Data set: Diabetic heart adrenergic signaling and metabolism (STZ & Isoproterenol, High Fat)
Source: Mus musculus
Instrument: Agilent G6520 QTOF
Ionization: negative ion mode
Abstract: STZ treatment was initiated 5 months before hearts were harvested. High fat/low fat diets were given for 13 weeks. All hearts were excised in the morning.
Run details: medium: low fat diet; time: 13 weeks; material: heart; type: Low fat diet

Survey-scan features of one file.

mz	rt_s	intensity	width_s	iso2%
156.981	751	3.9e3	80	-
324.000	751	1.4e3	10	-
354.762	751	8.4e2	42	-
203.963	751	8.3e2	10	-
146.092	752	2.3e3	27	-
203.046	752	1.7e3	20	-
233.973	752	9.9e2	8	-
487.262	753	1.4e3	20	-
286.795	753	9.2e2	51	-
172.994	753	8.7e2	9	-
410.728	753	8.2e2	40	-
219.019	754	2.6e3	27	-
221.017	754	1.3e3	35	-
247.028	754	1.1e3	8	-
529.268	754	8.7e2	49	-
442.667	754	8.3e2	7	-
134.929	755	1.0e3	23	-
195.040	756	2.3e3	10	-
307.052	756	1.7e3	12	-
448.693	756	8.7e2	18	-
185.080	756	8.3e2	18	-
363.058	757	1.5e3	26	-
201.053	757	1.4e3	22	-
327.217	757	9.4e2	85	-
434.712	757	8.7e2	28	-
225.087	758	4.4e3	26	-
310.781	758	3.3e3	24	-
280.223	758	1.4e3	48	-
196.912	758	1.4e3	21	-
442.117	758	1.3e3	94	-
212.864	759	1.4e3	78	-
862.440	759	1.2e3	44	-
253.203	759	9.1e2	25	-
154.912	760	4.5e3	26	-
165.031	760	1.4e3	11	-
635.183	760	9.9e2	29	-
441.114	761	3.3e3	115	-
312.780	761	1.9e3	31	-
156.903	761	1.3e3	41	-
336.799	761	1.0e3	41	-
352.768	762	1.7e3	82	-
221.012	763	8.7e2	9	-
490.675	764	1.1e3	54	-
296.804	766	2.1e3	101	-
222.874	766	1.8e3	97	-
405.141	766	1.2e3	26	-
376.761	766	8.8e2	26	-
374.758	767	1.9e3	73	-
188.893	767	1.8e3	68	-
434.714	767	1.1e3	57	-
515.258	767	8.8e2	42	-
937.973	768	1.4e3	101	-
132.931	769	2.9e3	108	-
414.748	769	1.0e3	72	-
426.698	769	1.0e3	66	-
318.845	769	8.8e2	27	-
172.995	769	8.7e2	16	-
308.085	770	2.1e3	12	-
114.918	770	1.6e3	102	-
370.737	770	1.4e3	49	-
334.806	770	1.1e3	46	-
959.437	770	1.0e3	17	-
360.781	770	9.0e2	33	-
828.962	771	8.7e2	41	-
292.814	772	3.1e3	74	-
384.711	773	9.4e2	35	-
408.737	773	8.7e2	14	-
366.744	774	1.6e3	83	-
496.691	774	9.2e2	58	-
489.252	774	8.6e2	9	-
326.818	774	8.1e2	20	-
310.780	775	3.2e3	67	-
191.056	775	1.1e3	22	-
506.649	775	8.7e2	27	-
276.840	776	3.2e3	93	-
358.784	776	2.6e3	77	-
72.965	776	1.5e3	89	-
156.904	777	1.9e3	72	-
350.771	777	1.8e3	92	-
290.074	777	1.7e3	11	-
448.690	777	1.1e3	27	-
961.446	777	9.8e2	27	-
172.991	777	8.9e2	13	-
138.933	778	4.2e3	124	-
145.051	778	1.5e3	38	-
342.810	778	1.5e3	84	-
288.793	778	8.8e2	12	-
337.063	779	3.4e3	10	-
312.778	779	2.2e3	61	-
228.836	779	1.7e3	96	-
430.720	779	8.3e2	26	-
260.867	780	1.2e3	109	-
248.961	780	1.1e3	35	-
384.716	780	9.2e2	10	-
131.073	780	8.2e2	27	-
241.080	780	8.1e2	10	-
603.935	781	8.8e2	24	-
195.040	782	3.4e3	15	-
368.740	782	2.1e3	93	-
249.015	782	1.1e3	29	-
225.085	782	1.1e3	7	-
196.912	783	1.3e3	32	-
895.561	783	1.3e3	54	-
635.185	783	9.4e2	43	-
923.471	784	9.4e2	72	-
302.767	784	9.2e2	62	-
304.763	785	1.3e3	102	-
959.448	785	9.9e2	40	-
961.441	785	9.2e2	55	-
230.833	786	1.6e3	68	-
288.789	786	8.6e2	6	-
416.744	788	1.1e3	30	-
248.961	789	1.3e3	41	-
114.973	791	2.0e3	75	-
432.716	791	1.4e3	41	-
190.890	791	9.5e2	9	-
60.989	792	2.5e3	88	-
230.900	792	1.3e3	35	-
270.835	792	1.3e3	77	-
370.736	792	1.1e3	7	-
489.256	792	1.0e3	53	-
384.712	792	9.0e2	36	-
172.996	792	8.9e2	6	-
120.031	792	8.5e2	36	-
94.974	793	1.0e3	90	-
461.253	793	8.6e2	53	-
306.761	793	8.1e2	39	-
238.848	794	3.3e3	86	-
176.035	795	9.8e2	76	-
790.510	795	9.6e2	8	-
517.259	795	8.7e2	23	-
515.264	795	8.2e2	16	-
117.011	796	1.9e3	9	-
260.103	796	1.5e3	12	-
487.262	796	1.3e3	74	-
241.082	796	1.2e3	27	-
362.035	796	1.1e3	9	-
336.798	796	1.0e3	18	-
370.742	796	1.0e3	21	-
116.957	797	2.1e3	62	-
134.928	797	8.7e2	23	-
116.029	798	1.2e3	12	-
503.252	798	1.1e3	55	-
192.946	799	1.1e3	51	-
426.700	799	1.0e3	37	-
405.144	799	9.8e2	20	-
862.434	800	9.5e2	29	-
256.224	802	1.3e3	94	-
196.913	805	1.4e3	29	-
432.719	806	1.1e3	26	-
470.236	806	9.3e2	95	72
267.060	806	8.4e2	7	-
334.808	807	8.7e2	23	-
288.792	807	8.7e2	12	-
487.259	808	1.2e3	20	-
368.744	812	1.5e3	7	-
464.194	812	8.6e2	11	-
888.508	812	8.2e2	10	-
249.011	813	8.4e2	5	-
515.264	815	9.1e2	32	-
134.886	815	8.5e2	34	-
247.030	816	1.0e3	77	-
405.141	816	9.6e2	30	-
280.828	816	8.3e2	23	-
145.050	817	9.8e2	18	-
230.901	817	9.2e2	7	-
188.893	820	1.4e3	26	-
116.957	821	1.8e3	26	-
390.117	822	9.2e2	16	-
333.046	823	2.1e3	11	-
256.222	823	1.1e3	19	-
529.268	824	8.8e2	29	-
790.505	824	8.1e2	62	-
374.757	826	1.3e3	11	-
204.964	826	1.2e3	8	-
214.859	826	9.1e2	11	-
312.782	827	1.2e3	8	-
764.493	827	1.1e3	9	-
249.015	828	8.3e2	16	-
280.222	830	1.2e3	123	-
433.276	830	1.1e3	70	-
243.907	832	4.5e3	7	-
291.909	832	3.3e3	7	-
245.904	832	2.6e3	9	-
229.931	832	1.4e3	8	-
227.935	833	3.5e3	9	-
307.886	833	2.9e3	9	-
209.967	833	2.4e3	10	-
267.949	833	2.2e3	10	-
251.977	833	1.6e3	9	-
365.844	833	1.2e3	7	-
347.875	833	9.1e2	5	-
275.937	833	8.5e2	6	-
346.970	834	2.1e3	9	-
205.953	834	1.4e3	5	-
136.883	834	1.0e3	12	-
191.974	834	9.1e2	7	-
511.957	835	2.4e3	5	-
134.887	835	1.9e3	25	-
495.981	835	1.5e3	6	-
